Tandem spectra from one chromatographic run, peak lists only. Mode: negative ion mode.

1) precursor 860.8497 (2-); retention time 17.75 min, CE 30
79.143 2
99.935 2
112.985 42
150.879 2
165.081 2
173.485 14
173.494 5
180.973 23
248.961 100
316.948 100
332.276 2
347.459 2
350.986 2
384.935 44
452.923 13
520.912 5
588.896 3
646.726 2
656.495 2
894.469 2
1141.658 2
1218.200 2

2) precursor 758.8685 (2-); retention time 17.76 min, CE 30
103.099 4
112.986 100
142.539 4
173.481 8
173.491 32
180.973 28
232.793 5
248.961 98
316.948 81
357.481 5
371.757 4
384.936 36
406.201 4
406.438 4
452.923 17
520.911 12
532.952 5
588.900 4
685.282 5
746.851 4
1150.014 4

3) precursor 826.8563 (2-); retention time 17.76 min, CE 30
78.992 7
112.986 100
135.711 7
150.991 7
173.488 46
180.973 29
240.194 7
248.961 94
279.233 49
316.948 60
340.160 6
383.712 7
384.936 42
407.707 7
416.636 7
452.924 25
520.910 15
588.897 9
667.522 7
766.544 13
831.453 7
865.104 8

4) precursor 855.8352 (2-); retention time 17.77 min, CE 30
112.985 77
116.018 11
143.217 12
163.351 13
173.488 100
180.973 17
200.674 12
230.188 13
238.931 22
248.960 43
306.920 30
316.948 37
334.167 12
374.906 19
376.224 11
406.927 12
442.893 22
510.880 14
642.596 12
681.705 12
778.453 12
1511.216 14

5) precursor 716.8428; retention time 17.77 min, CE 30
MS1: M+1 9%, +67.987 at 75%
83.014 8
102.957 13
104.954 52
112.985 40
126.056 7
169.017 7
170.944 9
172.941 27
180.973 14
188.031 7
188.205 8
191.984 7
238.932 14
240.929 100
248.961 19
306.919 11
308.917 43
316.947 11
369.679 8
520.847 7
521.129 7
633.871 8

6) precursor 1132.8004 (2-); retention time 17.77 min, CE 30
81.809 18
106.096 19
112.986 100
124.235 18
141.522 18
173.484 98
173.493 40
180.972 24
215.822 19
235.227 19
248.960 64
295.905 19
316.947 60
384.935 32
402.723 19
422.087 20
452.921 33
599.676 23
713.888 20
767.175 23
1173.189 21
1538.541 23

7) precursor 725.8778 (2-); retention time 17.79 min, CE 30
76.255 3
112.986 63
113.989 6
119.855 3
136.885 3
173.489 40
180.973 30
181.976 8
220.837 3
248.961 100
249.964 41
264.519 3
316.948 48
317.952 25
384.935 15
405.858 4
452.923 7
469.871 3
703.278 4
766.353 4
1172.921 3
1413.371 4

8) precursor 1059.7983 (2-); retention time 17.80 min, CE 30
75.181 15
106.091 17
112.986 75
122.101 15
173.483 63
173.492 100
180.973 17
202.254 17
232.905 17
248.961 37
316.949 28
370.051 17
406.307 19
442.918 17
628.571 17
909.345 16
913.373 16
1280.905 18
1286.945 17
1320.332 17
1331.767 18
1718.298 18

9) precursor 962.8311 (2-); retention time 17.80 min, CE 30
79.071 8
79.387 8
80.477 9
80.937 9
94.750 9
109.135 8
112.986 75
123.360 9
173.486 100
180.973 18
204.309 9
231.798 9
248.960 62
266.175 8
316.948 37
384.935 19
406.113 13
406.145 11
446.917 10
452.924 11
520.912 12
1576.622 10

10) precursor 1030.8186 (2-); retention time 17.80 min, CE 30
112.986 100
116.332 15
120.226 18
161.425 15
161.891 19
173.490 80
178.200 15
180.973 31
195.975 15
227.576 15
232.803 16
243.876 16
248.960 67
316.948 43
321.254 19
408.095 21
452.923 16
592.192 19
879.717 17
1506.406 17
1556.185 16
1761.636 17

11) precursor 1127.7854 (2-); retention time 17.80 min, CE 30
91.556 15
112.985 58
118.196 17
138.877 13
173.482 66
173.492 100
188.344 15
202.743 14
217.340 15
220.856 14
248.961 31
313.258 15
316.949 26
328.314 16
356.628 15
439.485 17
446.420 14
505.885 15
696.471 15
785.908 16
1015.219 16

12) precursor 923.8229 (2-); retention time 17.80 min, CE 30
108.497 17
109.139 16
112.986 100
123.787 16
148.814 20
148.823 27
148.832 80
148.841 44
148.850 27
148.858 18
156.619 16
157.268 16
173.487 63
180.972 36
215.563 16
248.960 78
306.919 23
316.948 30
438.149 18
696.712 19
1524.257 17
1663.455 21

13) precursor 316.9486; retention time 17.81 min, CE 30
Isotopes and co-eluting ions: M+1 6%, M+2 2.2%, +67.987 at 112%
112.985 100

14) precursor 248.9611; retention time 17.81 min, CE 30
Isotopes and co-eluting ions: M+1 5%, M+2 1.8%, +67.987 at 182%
112.985 100

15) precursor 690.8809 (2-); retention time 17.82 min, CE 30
112.986 81
173.483 7
173.492 10
180.973 33
248.961 100
249.588 2
316.948 68
384.936 29
406.355 2
406.388 2
452.923 12
520.912 5
1002.560 2
1082.200 2
1099.958 2
1139.315 2

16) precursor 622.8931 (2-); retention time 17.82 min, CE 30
112.985 93
173.489 13
180.973 39
204.194 2
248.961 100
316.948 54
384.936 17
452.924 6

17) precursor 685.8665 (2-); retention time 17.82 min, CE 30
102.957 28
112.986 100
170.945 7
173.482 25
173.492 45
174.728 7
180.973 31
238.932 54
248.961 80
303.132 7
306.919 62
316.948 48
374.909 26
384.578 7
384.936 13
406.189 7
406.262 9
442.895 15
525.807 7
655.615 8
694.049 8
833.991 7

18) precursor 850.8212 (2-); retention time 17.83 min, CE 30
102.957 18
103.070 7
106.242 7
112.985 20
113.335 6
151.204 7
151.843 6
173.489 60
173.593 7
180.973 8
238.932 73
248.961 27
306.919 100
316.948 20
374.907 42
384.936 15
442.895 21
507.890 8
593.095 7
780.797 8
950.510 9
1097.117 8

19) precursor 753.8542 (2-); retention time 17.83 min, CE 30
77.306 10
102.956 21
112.986 100
120.226 9
173.490 78
180.973 24
201.654 11
236.025 10
238.931 39
248.960 78
279.637 9
306.919 43
316.948 46
374.907 18
384.937 14
407.010 15
407.041 15
442.894 25
489.634 11
510.881 14
520.912 10
971.609 12

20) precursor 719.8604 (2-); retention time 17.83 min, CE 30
92.120 8
101.480 8
102.956 23
112.986 100
126.905 8
170.944 11
173.481 16
173.491 77
180.973 32
238.932 50
248.960 85
251.544 9
253.404 8
306.920 52
316.948 47
374.907 34
384.936 20
442.893 20
537.222 8
691.282 9
937.799 8
1329.029 9

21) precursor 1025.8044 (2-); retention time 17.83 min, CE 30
75.404 20
76.955 18
79.526 17
82.118 22
112.986 100
122.133 18
123.569 20
132.946 19
147.745 20
173.488 83
178.739 17
180.973 21
248.960 55
316.948 46
321.856 22
387.158 19
409.885 32
417.167 24
697.990 22
698.064 21
972.362 21
1342.854 24

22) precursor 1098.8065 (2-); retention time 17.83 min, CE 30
78.881 22
94.841 21
109.666 21
112.986 100
148.810 23
148.819 48
148.828 86
148.838 82
148.846 36
148.856 29
173.485 45
179.225 22
180.973 34
188.125 23
193.387 21
202.310 23
245.670 23
248.961 98
316.948 49
396.041 24
582.962 27
1100.690 24

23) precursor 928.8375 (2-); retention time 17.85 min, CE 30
83.884 3
92.473 3
112.986 45
173.483 11
173.492 15
180.973 17
224.871 3
248.208 3
248.961 100
253.715 3
274.285 4
316.948 94
384.935 58
409.540 3
452.924 25
470.959 4
492.315 3
520.911 11
588.900 3
780.559 3
1500.874 4
1562.119 4

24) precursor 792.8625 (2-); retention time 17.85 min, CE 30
112.986 39
173.486 8
180.973 18
248.961 100
316.948 75
384.936 26
452.923 11
520.911 4

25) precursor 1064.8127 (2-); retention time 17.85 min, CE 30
80.572 11
85.294 10
112.986 97
118.093 9
173.482 30
173.491 76
180.973 30
186.907 11
205.620 10
221.324 11
248.960 100
249.964 10
316.948 85
384.935 62
452.923 34
520.911 25
536.987 12
546.034 14
611.013 13
684.335 13
1778.244 14

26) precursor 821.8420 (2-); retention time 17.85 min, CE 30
102.956 13
104.996 9
112.985 100
124.237 10
170.299 9
173.485 100
173.494 17
180.973 33
238.932 17
248.960 81
256.543 12
306.739 11
306.919 31
316.947 48
374.905 22
384.935 11
442.894 22
491.909 10
510.879 12
523.750 11
657.762 10
1473.526 11

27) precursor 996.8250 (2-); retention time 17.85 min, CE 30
103.227 5
112.986 52
113.762 5
116.460 6
173.483 24
173.492 25
180.965 5
180.973 21
182.267 5
185.134 5
189.617 5
245.173 5
248.960 100
316.948 77
384.936 47
452.923 35
520.912 15
678.211 5
750.713 5
814.206 5
863.299 5
955.289 5

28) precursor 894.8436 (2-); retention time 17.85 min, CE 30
80.774 6
100.791 7
104.324 6
112.986 100
122.315 6
135.556 6
144.339 8
148.797 6
173.487 49
180.973 29
248.960 88
254.462 6
259.148 7
294.644 7
316.948 57
384.937 31
407.591 7
452.922 19
520.911 20
1256.657 7
1275.633 8
1724.281 7

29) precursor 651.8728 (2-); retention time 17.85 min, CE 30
93.236 8
102.957 35
108.562 7
112.986 100
170.944 10
173.484 18
173.492 15
180.973 37
225.751 8
238.932 70
244.459 8
248.961 83
306.919 58
316.948 47
374.906 36
384.936 13
442.893 8
672.182 7
770.872 7
793.028 7
863.200 8
950.185 9

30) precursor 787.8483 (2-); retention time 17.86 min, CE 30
112.986 100
173.482 61
173.492 91
180.973 32
238.932 40
248.960 85
282.803 14
306.919 45
316.948 48
374.907 30
384.934 16
405.668 13
405.711 15
405.745 13
442.894 21
461.246 13
510.777 14
578.870 14
805.475 13
941.645 13
1350.842 14
1422.749 18

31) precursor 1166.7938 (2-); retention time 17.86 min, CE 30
92.899 14
98.071 14
107.509 14
111.055 14
112.986 65
116.249 13
139.562 14
173.484 100
173.494 47
176.335 14
180.973 29
183.722 13
206.567 14
248.961 47
299.539 15
314.781 14
360.093 18
384.936 16
401.716 16
406.679 17
544.008 17
733.043 16

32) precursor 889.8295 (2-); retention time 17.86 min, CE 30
86.499 13
111.614 13
112.986 77
134.820 13
141.667 14
173.484 100
173.494 34
180.972 28
220.251 15
238.932 14
248.960 59
306.919 18
337.446 12
377.548 14
380.495 12
384.935 22
406.401 13
406.431 13
410.999 12
438.276 13
1032.188 14
1128.228 12

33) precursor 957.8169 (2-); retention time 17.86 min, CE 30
112.985 100
148.797 21
148.805 25
148.814 46
148.824 36
148.832 99
148.841 61
148.850 37
148.858 28
148.883 21
173.488 77
180.973 25
185.729 20
187.854 21
248.960 78
255.653 23
362.080 23
384.935 32
392.796 21
552.733 24
873.760 25
1905.142 31

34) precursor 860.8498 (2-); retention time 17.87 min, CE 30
112.986 40
173.484 7
173.494 2
180.973 18
248.961 100
316.948 88
384.935 37
452.923 13
520.910 4
588.899 3

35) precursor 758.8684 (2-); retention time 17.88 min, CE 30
81.783 3
112.501 3
112.986 95
113.496 3
147.530 3
159.790 3
173.487 26
180.973 33
248.961 100
316.948 75
384.935 38
406.157 3
406.323 3
418.832 4
452.923 27
477.548 3
520.911 6
588.898 7
1081.537 3
1376.488 3

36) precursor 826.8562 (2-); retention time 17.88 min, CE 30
79.155 4
108.400 4
112.986 94
173.486 28
180.973 32
248.961 100
279.233 39
316.948 67
384.937 35
390.941 5
452.923 27
520.911 13
588.896 7
656.885 6
750.969 5
766.539 8
791.696 5
916.225 5
1287.315 5
1327.470 5
1418.179 5
1467.412 4

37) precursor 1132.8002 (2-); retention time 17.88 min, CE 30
91.265 9
98.907 10
112.986 63
124.132 9
149.924 9
173.488 100
180.973 13
200.754 10
248.960 44
275.286 10
316.948 38
335.224 9
384.935 33
406.719 11
406.748 10
419.488 10
431.805 9
448.970 10
452.923 16
585.897 11
930.047 10
982.590 11

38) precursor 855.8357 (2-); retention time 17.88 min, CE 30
85.801 14
95.120 13
104.726 13
112.986 91
173.482 29
173.491 100
180.973 40
238.932 33
248.961 74
268.515 11
306.919 33
316.949 30
374.907 22
384.936 13
406.941 18
447.805 13
472.016 13
500.137 15
1079.892 16
1617.024 15

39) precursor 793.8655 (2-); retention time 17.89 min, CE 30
78.341 5
112.986 63
113.989 6
173.484 20
173.493 9
180.973 28
181.977 5
192.204 5
211.257 5
217.898 5
248.961 100
249.964 32
316.948 61
317.952 21
318.953 5
384.935 22
385.941 11
407.818 5
452.923 8
453.927 8
494.271 5
520.912 5

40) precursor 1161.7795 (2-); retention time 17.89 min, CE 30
77.586 10
101.456 11
112.985 43
118.694 10
130.155 10
155.075 10
173.490 100
178.986 11
179.757 11
180.973 13
193.430 12
248.960 14
263.701 11
308.457 10
347.265 10
630.982 11
1013.292 11
1285.403 14
1342.485 12
1480.137 11
1557.441 11
1814.009 12

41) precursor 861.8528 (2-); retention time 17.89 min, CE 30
112.985 72
113.989 8
148.767 7
148.818 15
148.826 20
148.836 31
148.844 14
148.853 10
148.862 11
173.485 21
176.896 8
180.973 37
248.961 100
249.964 24
289.880 7
316.948 72
317.952 32
384.934 39
385.938 17
452.923 17
453.925 8
966.100 10

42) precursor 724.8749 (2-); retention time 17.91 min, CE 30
112.986 40
180.973 27
248.961 100
316.948 55
384.935 15
452.923 4

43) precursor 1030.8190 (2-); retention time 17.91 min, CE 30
79.731 12
88.297 13
112.986 100
119.924 11
129.849 12
173.485 44
173.494 22
180.973 27
183.969 11
193.729 12
209.461 11
235.158 13
248.961 80
291.386 11
316.948 42
370.598 14
384.934 25
469.653 12
481.688 13
646.003 12
874.744 14
963.888 12

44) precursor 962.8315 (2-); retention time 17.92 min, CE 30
91.194 7
96.290 7
104.261 6
112.986 100
173.487 62
180.973 27
220.447 7
228.056 7
248.960 86
316.948 60
370.930 7
384.936 19
407.084 9
452.925 20
520.911 15
588.899 8
981.035 9
1031.467 7
1169.271 8
1192.019 7

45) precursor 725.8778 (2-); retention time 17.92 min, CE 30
94.867 3
112.986 60
113.989 9
173.490 12
180.973 22
181.976 6
242.595 3
248.961 100
249.251 3
249.964 34
316.948 50
317.951 29
351.206 3
384.935 15
385.940 8
409.192 4
409.219 3
452.923 5
509.427 3
598.292 3
1093.046 3
1143.269 4

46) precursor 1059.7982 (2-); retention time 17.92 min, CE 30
75.965 23
83.808 23
93.844 24
104.335 25
112.985 81
114.398 25
130.870 25
134.988 26
157.275 23
173.488 100
174.694 24
248.961 56
279.977 24
316.950 35
348.687 25
574.938 26
765.487 30
849.886 27
877.121 26
1200.544 28
1299.067 37
1843.342 32

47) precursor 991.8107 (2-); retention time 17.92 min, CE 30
95.519 26
98.551 29
112.985 76
118.234 30
148.808 31
148.816 54
148.825 55
148.834 100
148.844 50
148.852 48
173.485 77
180.973 49
228.809 26
248.960 55
316.948 34
484.567 26
721.450 27
1205.520 28
1401.015 28
1403.793 28
1690.803 29
1794.668 29

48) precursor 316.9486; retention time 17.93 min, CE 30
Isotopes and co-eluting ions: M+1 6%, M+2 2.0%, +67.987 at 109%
112.985 100

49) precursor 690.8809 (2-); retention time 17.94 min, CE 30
112.986 82
173.488 4
180.973 29
248.961 100
316.948 62
384.935 31
418.831 4
452.923 13
520.911 3
1376.806 2

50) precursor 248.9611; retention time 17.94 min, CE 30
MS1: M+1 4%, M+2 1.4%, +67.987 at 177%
112.985 100

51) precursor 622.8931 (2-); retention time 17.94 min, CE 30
112.985 86
173.485 7
180.973 31
248.961 100
316.948 53
350.843 2
384.935 19
418.831 5
452.923 6
804.069 2

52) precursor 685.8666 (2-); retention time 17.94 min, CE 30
100.592 10
102.957 24
112.986 100
126.064 9
170.944 10
173.482 38
173.492 64
180.973 30
238.932 55
240.044 10
248.961 73
278.966 9
306.920 50
316.948 32
374.907 32
405.863 12
442.896 12
486.598 9
656.421 9
713.769 10
874.523 10
1101.926 10

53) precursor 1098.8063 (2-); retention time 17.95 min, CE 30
93.187 14
96.442 12
107.602 14
112.986 100
122.638 14
126.660 13
173.482 39
173.492 78
180.973 31
205.155 15
248.961 57
270.661 17
316.947 29
407.086 16
419.372 14
750.515 17
890.330 15
1076.824 17
1136.083 16
1863.115 20

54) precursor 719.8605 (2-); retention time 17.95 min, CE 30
78.292 11
95.841 10
102.957 13
112.986 100
147.329 10
167.077 11
170.944 11
173.485 73
173.494 23
180.973 29
238.932 52
248.961 93
275.979 12
306.920 59
316.948 38
374.907 28
384.935 26
442.894 15
452.927 10
708.289 12
787.570 10
1092.080 10

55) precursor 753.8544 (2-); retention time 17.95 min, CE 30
112.986 100
171.628 10
173.481 12
173.490 94
180.973 25
205.261 10
238.932 34
248.961 77
252.243 10
266.977 10
286.037 10
306.919 41
316.949 43
374.906 32
384.936 19
442.895 15
507.278 10
510.882 14
540.269 10
856.913 11
919.212 10
1411.718 10

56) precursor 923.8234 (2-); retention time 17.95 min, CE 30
84.731 17
94.662 22
95.603 19
103.141 22
112.986 100
115.048 18
136.427 19
173.492 50
174.874 22
202.420 19
248.961 76
316.947 30
409.910 24
780.377 22
809.414 19
870.231 21
1198.184 21
1696.796 36

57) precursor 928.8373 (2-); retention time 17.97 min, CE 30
112.986 49
173.481 6
173.490 28
180.973 24
248.961 100
262.406 3
297.699 3
308.206 4
316.948 95
355.514 4
384.936 51
386.701 4
406.141 3
406.176 3
452.923 24
520.911 7
588.899 5
622.500 3
1210.611 3
1259.772 3
1357.529 3
1803.918 4

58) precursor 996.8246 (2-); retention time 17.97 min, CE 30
85.725 5
112.986 74
173.149 6
173.484 39
173.494 21
180.973 22
248.961 100
316.948 93
348.411 6
384.935 57
406.617 8
406.677 6
452.923 30
462.013 6
518.679 6
520.913 13
588.900 7
606.266 6
892.865 7
1146.703 6
1291.724 8
1643.176 7

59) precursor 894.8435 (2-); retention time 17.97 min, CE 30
95.712 7
112.985 95
140.441 8
173.489 99
180.973 41
180.987 7
190.157 8
228.107 8
248.961 100
316.948 82
384.936 32
418.443 8
452.923 23
520.911 15
588.900 8
605.866 9
608.418 8
638.507 7
747.520 7
1151.575 10
1350.067 8
1696.869 9

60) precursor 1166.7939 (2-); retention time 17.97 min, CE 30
83.309 17
111.879 19
112.985 100
129.606 21
166.241 19
173.490 71
197.103 23
248.961 78
256.844 25
307.514 18
316.948 47
409.265 22
503.766 24
766.077 21
782.479 20
823.811 20
910.358 19
916.625 22
926.272 20
1510.619 24
1738.555 23
1977.124 29

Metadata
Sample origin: Helicoverpa armigera
Mass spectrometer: Thermo Fusion Tribrid Orbitrap
Sample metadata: treatment: artificial diet with rCanPI-7 protease inhibitor; time: mid response (12-24 h); material: whole larvae; method: negative mode; medium: artificial diet; chromatography: Reversed phase; ACQUITY UPLC HSS T3 (100 x 2.1mm,1.8um)
Data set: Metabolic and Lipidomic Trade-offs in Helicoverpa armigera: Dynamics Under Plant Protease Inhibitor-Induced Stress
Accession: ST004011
